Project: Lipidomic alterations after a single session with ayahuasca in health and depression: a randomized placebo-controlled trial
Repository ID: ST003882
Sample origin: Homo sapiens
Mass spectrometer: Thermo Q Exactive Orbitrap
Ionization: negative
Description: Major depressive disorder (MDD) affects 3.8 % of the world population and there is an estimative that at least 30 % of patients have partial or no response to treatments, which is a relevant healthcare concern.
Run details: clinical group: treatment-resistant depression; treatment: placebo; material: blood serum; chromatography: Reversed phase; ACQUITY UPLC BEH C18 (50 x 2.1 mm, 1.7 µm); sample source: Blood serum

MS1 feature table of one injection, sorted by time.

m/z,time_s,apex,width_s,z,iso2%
113.024,5,7.5e4,10,-,-
218.999,6,6.0e4,4,-,-
208.854,6,9.0e4,8,-,-
275.150,6,6.7e4,3,-,-
330.842,6,6.4e4,6,-,-
141.056,6,5.9e4,4,-,-
210.921,7,9.3e4,9,-,-
272.883,8,1.1e5,25,-,-
233.066,8,8.3e4,10,-,-
257.052,8,8.1e4,39,-,-
285.065,8,7.5e4,12,-,-
454.981,8,7.3e4,14,-,-
217.035,8,6.8e4,13,-,-
277.129,8,6.6e4,7,-,-
353.949,8,5.6e4,8,-,-
504.857,8,1.1e5,4,-,-
579.535,8,9.7e4,4,-,-
275.114,8,7.5e4,4,-,-
155.108,8,7.4e4,48,-,-
108.996,8,5.7e4,4,-,-
426.880,9,3.5e5,7,1,28
339.326,9,9.9e4,8,-,-
325.311,9,9.7e4,3,-,-
255.124,9,9.0e4,9,-,-
549.096,9,7.1e4,4,-,-
300.953,9,5.7e4,9,-,-
252.915,10,3.6e5,8,-,-
340.930,10,2.2e5,6,-,-
208.926,10,1.5e5,8,-,-
221.801,10,1.1e5,38,-,-
418.908,10,1.0e5,7,-,-
261.062,10,9.0e4,10,-,-
301.129,10,8.7e4,13,-,-
455.911,10,8.1e4,13,-,-
128.035,10,7.0e4,8,-,-
271.925,10,6.8e4,7,-,-
333.156,10,6.1e4,9,-,-
317.124,10,6.0e4,9,-,-
591.142,10,5.6e4,5,-,-
216.909,11,1.8e5,7,-,-
205.035,11,9.1e4,11,-,-
262.953,11,9.1e4,4,-,-
231.051,11,8.4e4,23,-,-
303.145,11,7.0e4,16,-,-
116.935,11,6.9e4,18,-,-
532.888,11,6.7e4,9,-,-
153.092,11,6.1e4,15,-,-
191.020,11,1.7e5,6,-,-
209.013,11,8.1e4,9,-,-
214.833,12,1.5e5,15,3,-
172.965,12,9.4e4,8,-,-
138.971,12,6.9e4,7,-,-
149.061,12,6.2e4,10,-,-
122.025,12,5.6e4,8,-,-
125.900,13,2.3e5,5,-,-
412.841,13,1.4e5,5,-,-
252.924,13,1.3e5,9,-,-
311.295,13,8.1e4,22,-,-
312.731,13,7.3e4,11,-,-
195.906,13,6.7e4,15,-,-
401.218,14,7.9e4,8,-,-
314.729,14,7.7e4,5,-,-
209.016,14,7.3e4,20,-,-
232.913,14,9.7e4,10,-,-
147.947,15,8.0e4,30,-,-
247.046,15,7.3e4,14,-,-
390.914,15,6.1e4,4,-,-
250.935,16,8.0e4,11,-,-
334.864,16,9.5e4,15,-,-
503.030,16,9.1e4,16,-,-
229.144,16,8.0e4,65,-,-
196.902,17,1.2e5,18,-,-
172.965,17,1.1e5,23,-,-
286.899,17,1.0e5,10,-,-
370.923,17,1.0e5,25,-,-
236.918,17,8.6e4,17,-,-
125.900,18,1.9e5,18,-,-
353.856,18,9.6e4,9,-,-
504.831,18,7.4e4,23,-,-
511.810,18,6.6e4,3,-,-
426.853,19,2.6e5,22,-,-
431.228,19,8.7e4,46,-,-
216.830,19,6.4e4,6,-,-
408.933,19,1.1e5,19,-,-
286.925,19,1.1e5,20,-,-
213.113,19,7.8e4,39,-,-
316.886,19,6.8e4,18,-,-
301.165,19,6.4e4,4,-,-
414.871,20,2.9e5,20,-,-
521.843,20,1.5e5,17,-,-
598.821,20,1.3e5,18,-,-
450.843,20,1.3e5,21,-,-
551.768,20,1.1e5,27,-,-
350.873,20,1.0e5,17,-,-
388.879,20,7.7e4,17,-,-
331.176,20,6.7e4,10,-,-
172.106,20,5.6e4,9,-,-
425.856,21,1.4e5,18,-,-
629.746,21,1.1e5,20,-,-
218.963,21,1.1e5,26,-,-
600.819,21,8.6e4,17,-,-
290.169,22,6.3e4,15,-,-
490.957,22,8.2e4,13,-,-
413.824,22,7.4e4,14,-,-
523.840,22,6.6e4,15,-,-
347.171,22,6.3e4,11,-,-
360.949,23,1.2e5,26,-,-
632.772,23,7.7e4,16,-,-
574.803,24,7.2e4,11,-,-
369.883,24,5.8e4,6,-,-
237.950,24,1.9e5,21,-,-
412.824,24,1.8e5,23,-,-
329.958,24,1.5e5,14,-,-
276.968,24,8.4e4,40,-,-
255.124,24,6.5e4,29,-,-
283.192,24,6.5e4,24,-,-
580.810,24,5.7e4,5,-,-
470.885,25,1.8e5,14,-,-
343.176,25,7.0e4,31,-,-
689.712,25,6.3e4,13,-,-
401.218,25,6.2e4,12,-,-
427.852,25,6.1e4,16,-,-
354.854,25,5.6e4,3,-,-
490.851,26,1.9e5,20,1,67
610.790,26,9.0e4,26,-,-
568.828,26,7.1e4,17,-,-
145.087,26,6.6e4,9,-,-
297.917,26,6.3e4,12,-,-
406.936,27,2.3e5,21,-,-
413.874,27,1.7e5,15,-,-
316.925,27,9.6e4,22,-,-
254.949,27,7.6e4,16,-,-
510.810,27,1.8e5,20,-,-
552.766,27,9.0e4,31,-,-
296.920,27,8.6e4,13,-,-
766.690,27,8.1e4,20,-,-
240.059,27,7.0e4,6,-,-
175.954,27,7.0e4,24,-,-
215.165,27,5.9e4,20,-,-
212.835,28,1.1e5,32,-,-
315.935,28,1.1e5,19,-,-
203.023,28,7.9e4,19,-,-
261.134,28,7.3e4,12,-,-
154.995,28,6.9e4,23,-,-
236.953,29,2.6e5,20,1,-
125.900,29,1.6e5,15,-,-
494.828,29,1.0e5,27,-,-
376.944,30,1.2e5,17,-,-
394.863,30,1.0e5,18,-,-
379.055,30,7.7e4,21,-,-
251.148,30,6.2e4,10,-,-
519.240,30,1.1e5,23,-,-
452.873,30,1.0e5,21,-,-
625.840,31,6.8e4,9,-,-
572.805,32,2.0e5,29,-,-
471.882,32,1.5e5,16,1,-
513.838,32,6.9e4,18,-,-
301.166,32,6.7e4,7,-,-
298.966,32,6.5e4,31,-,-
547.863,32,2.0e5,12,1,-
385.970,32,1.6e5,17,-,-
436.858,32,9.1e4,26,-,-
529.852,32,9.0e4,13,-,-
382.030,32,8.4e4,13,-,-
357.975,32,7.2e4,13,-,-
307.993,33,2.6e5,16,-,-
188.898,33,1.9e5,15,-,-
381.033,33,1.3e5,17,-,-
190.895,33,1.2e5,12,-,-
451.875,34,2.3e5,12,-,-
433.955,34,1.8e5,8,-,-
458.010,34,1.2e5,8,-,-
230.935,34,9.9e4,12,-,-
378.941,34,8.8e4,19,-,-
189.040,34,6.4e4,8,-,-
356.976,35,1.1e5,18,-,-
489.248,35,6.7e4,11,-,-
303.145,35,6.2e4,34,-,-
469.284,36,2.1e5,15,-,-
512.839,36,1.5e5,27,-,-
248.080,36,1.2e5,15,-,-
116.080,36,5.9e4,15,-,-
376.891,37,1.1e5,18,-,-
141.022,37,9.8e4,7,-,-
470.828,37,9.6e4,29,-,-
573.805,37,8.2e4,26,-,-
219.007,37,6.6e4,9,-,-
454.981,37,5.7e4,7,-,-
141.011,38,1.7e5,10,-,-
278.001,38,3.3e5,19,-,-
332.884,38,1.2e5,13,-,-
546.259,38,1.2e5,15,-,-
172.951,38,1.1e5,31,-,-
452.072,38,7.6e4,16,-,-
254.907,38,6.5e4,9,-,-
130.992,39,1.9e5,11,-,-
534.821,39,1.1e5,15,-,-
314.982,40,5.8e4,8,-,-
209.969,41,3.0e5,12,-,-
375.894,41,2.1e5,23,-,-
238.078,41,1.2e5,4,-,-
224.062,41,1.1e5,4,-,-
617.737,41,1.1e5,4,-,-
172.952,41,8.6e4,7,-,-
150.989,41,6.8e4,23,-,-
654.808,41,9.0e4,18,-,-
314.873,41,7.2e4,20,-,-
478.934,41,7.0e4,4,-,-
415.887,41,6.4e4,6,-,-
496.890,41,6.0e4,5,-,-
474.854,42,1.6e5,12,-,-
148.970,42,1.3e5,7,-,-
147.963,43,7.9e4,7,-,-
350.850,44,1.2e5,7,-,-
126.905,45,3.4e5,4,-,-
165.005,45,2.7e5,6,-,-
212.002,45,2.6e5,4,-,-
181.000,45,2.4e5,4,-,-
129.019,45,2.0e5,6,-,-
147.030,45,1.9e5,4,-,-
269.901,45,1.6e5,5,-,-
167.837,45,1.6e5,4,-,-
245.049,45,1.4e5,3,-,-
213.018,45,1.2e5,5,-,-
189.040,45,1.1e5,5,-,-
203.002,45,1.1e5,3,-,-
203.056,45,9.7e4,4,-,-
257.103,45,9.6e4,5,-,-
243.087,45,7.7e4,8,-,-
301.166,45,6.7e4,20,-,-
503.031,45,5.8e4,4,-,-
153.019,45,5.6e4,7,-,-
134.865,46,3.7e5,4,-,-
192.959,46,3.3e5,4,-,-
268.801,46,3.2e5,3,-,-
188.035,46,3.0e5,4,-,-
234.859,46,3.0e5,3,-,-
141.011,46,2.8e5,5,-,-
165.019,46,2.4e5,4,-,-
336.893,46,2.3e5,5,-,-
344.870,46,2.3e5,3,-,-
270.798,46,2.0e5,3,-,-
136.863,46,1.8e5,4,-,-
169.834,46,1.7e5,4,-,-
294.815,46,1.5e5,3,-,-
231.087,46,1.5e5,4,-,-
236.856,46,1.4e5,4,-,-
156.916,46,1.4e5,3,-,-
281.974,46,1.4e5,5,-,-
245.103,46,1.3e5,6,-,-
255.088,46,1.3e5,5,-,-
251.981,46,1.3e5,5,-,-
202.997,46,1.2e5,6,-,-
133.014,46,1.2e5,4,-,-
194.956,46,1.1e5,4,-,-
427.050,46,1.1e5,4,-,-
115.004,46,1.1e5,4,-,-
213.077,46,1.0e5,6,-,-
468.690,46,9.5e4,3,-,-
171.831,46,9.4e4,3,-,-
217.072,46,8.2e4,7,-,-
183.016,46,8.0e4,3,-,-
227.092,46,7.2e4,31,-,-
203.093,46,6.9e4,11,-,-
345.155,46,6.7e4,46,-,-
182.046,46,6.4e4,19,-,-
229.108,46,6.3e4,20,-,-
182.032,46,3.3e5,4,-,-
176.901,46,3.2e5,4,-,-
412.874,46,2.3e5,4,-,-
198.976,46,2.2e5,4,-,-
372.886,46,1.9e5,7,-,-
230.916,46,1.8e5,5,-,-
290.883,46,1.6e5,7,-,-
178.051,46,1.6e5,3,-,-
125.900,46,1.2e5,10,-,-
131.035,46,1.1e5,10,-,-
339.290,46,7.0e4,18,-,-
259.155,46,6.8e4,21,-,-
172.106,46,6.6e4,19,-,-
178.898,46,6.4e4,3,-,-
183.005,46,6.3e4,28,-,-
143.035,46,5.8e4,7,-,-
274.962,46,5.7e4,3,-,-
424.857,47,3.1e5,4,-,-
369.174,47,2.3e5,5,-,-
271.985,47,2.3e5,5,-,-
251.999,47,2.3e5,6,-,-
347.878,47,2.2e5,6,-,-
282.948,47,1.6e5,21,-,-
140.913,47,1.3e5,10,-,-
258.904,47,1.3e5,3,-,-
225.063,47,1.3e5,4,-,-
362.982,47,1.2e5,4,-,-
312.920,47,1.0e5,6,-,-
349.875,47,8.7e4,5,-,-
128.035,48,1.7e5,7,-,-
397.205,48,1.1e5,3,-,-
267.124,48,7.6e4,7,-,-
390.843,48,7.3e4,6,-,-
186.114,49,1.4e5,9,-,-
117.056,49,1.3e5,10,-,-
141.026,49,1.1e5,23,-,-
146.960,49,1.1e5,3,-,-
398.927,49,8.3e4,4,-,-
416.884,49,7.0e4,27,-,-
154.015,49,6.7e4,136,-,-
144.028,50,2.0e5,5,-,-
291.008,50,1.9e5,24,-,-
168.020,50,1.5e5,29,-,-
125.900,51,1.5e5,7,-,-
345.015,51,1.3e5,7,-,-
149.061,51,1.2e5,14,-,-
311.140,51,8.9e4,6,-,-
181.051,51,6.0e4,7,-,-
209.004,52,2.0e5,30,-,-
146.046,52,1.5e5,6,-,-
181.009,52,1.4e5,28,-,-
125.043,52,1.1e5,48,-,-
172.965,52,8.5e4,6,-,-
240.059,52,7.2e4,8,-,-
475.854,52,6.9e4,35,-,-
140.974,52,1.7e5,11,-,-
240.945,52,9.9e4,24,-,-
283.029,52,8.3e4,12,-,-
172.950,52,8.2e4,8,-,-
301.129,52,6.7e4,10,-,-
163.076,52,6.6e4,18,-,-
358.945,53,2.7e5,27,-,-
478.934,53,2.0e5,27,-,-
496.890,53,1.9e5,24,-,-
297.008,53,1.3e5,34,-,-
269.131,53,1.0e5,4,-,-
283.192,53,8.4e4,15,-,-
195.139,53,6.6e4,7,-,-
375.179,53,6.0e4,4,-,-
397.931,54,1.1e5,12,-,-
396.146,54,8.3e4,4,-,-
393.172,54,8.2e4,5,-,-
225.150,54,7.4e4,27,-,-
116.080,54,5.9e4,16,-,-
418.913,55,3.0e5,32,-,-
474.854,55,2.2e5,37,-,-
265.148,55,1.8e5,4,-,-
332.884,55,1.5e5,9,-,-
396.876,55,1.5e5,12,-,-
654.808,55,1.3e5,5,-,-
440.949,55,1.2e5,23,-,-
176.984,55,1.1e5,12,-,-
474.908,55,1.1e5,7,-,-
151.026,55,1.0e5,4,-,-
218.963,55,1.0e5,18,-,-
468.308,55,8.7e4,13,-,-
410.162,55,7.6e4,3,-,-
275.971,55,7.0e4,13,-,-
249.150,55,6.8e4,8,-,-
407.187,55,6.6e4,4,-,-
382.942,55,6.6e4,7,-,-
174.947,55,6.4e4,7,-,-
452.072,55,6.3e4,28,-,-
470.828,55,6.2e4,7,-,-
336.910,55,3.7e5,30,1,-
255.960,55,2.2e5,35,-,-
307.993,55,1.8e5,65,-,-
316.924,55,1.5e5,9,-,-
556.857,55,1.5e5,27,-,-
512.839,55,1.2e5,6,-,-
356.975,55,1.2e5,10,-,-
572.805,55,1.2e5,7,-,-
172.966,55,9.6e4,9,-,-
616.823,55,8.4e4,29,-,-
293.946,55,8.2e4,7,-,-
456.843,55,8.2e4,10,-,-
116.935,55,7.5e4,9,-,-
235.921,55,7.0e4,6,-,-
594.841,55,6.1e4,7,-,-
516.809,55,5.9e4,11,-,-
418.967,56,2.3e5,27,-,-
534.820,56,1.3e5,7,-,-
327.000,56,9.9e4,31,-,-
257.052,56,7.2e4,28,-,-
387.202,56,7.0e4,22,-,-
239.077,57,3.2e5,4,-,-
119.035,57,2.2e5,5,-,-
224.023,57,2.6e5,25,-,-
113.024,57,2.6e5,5,-,-
140.972,57,2.4e5,15,-,-
306.027,57,2.3e5,27,-,-
143.035,57,2.3e5,5,-,-
101.024,57,1.6e5,6,-,-
239.096,57,7.9e4,18,-,-
125.024,57,6.2e4,7,-,-
279.039,57,6.0e4,4,-,-
381.009,58,3.4e5,14,-,-
171.027,58,2.6e5,10,-,-
223.082,58,2.3e5,4,-,-
469.029,58,1.4e5,9,-,-
199.038,58,1.4e5,3,-,-
500.916,58,1.3e5,20,-,-
463.012,58,1.2e5,10,-,-
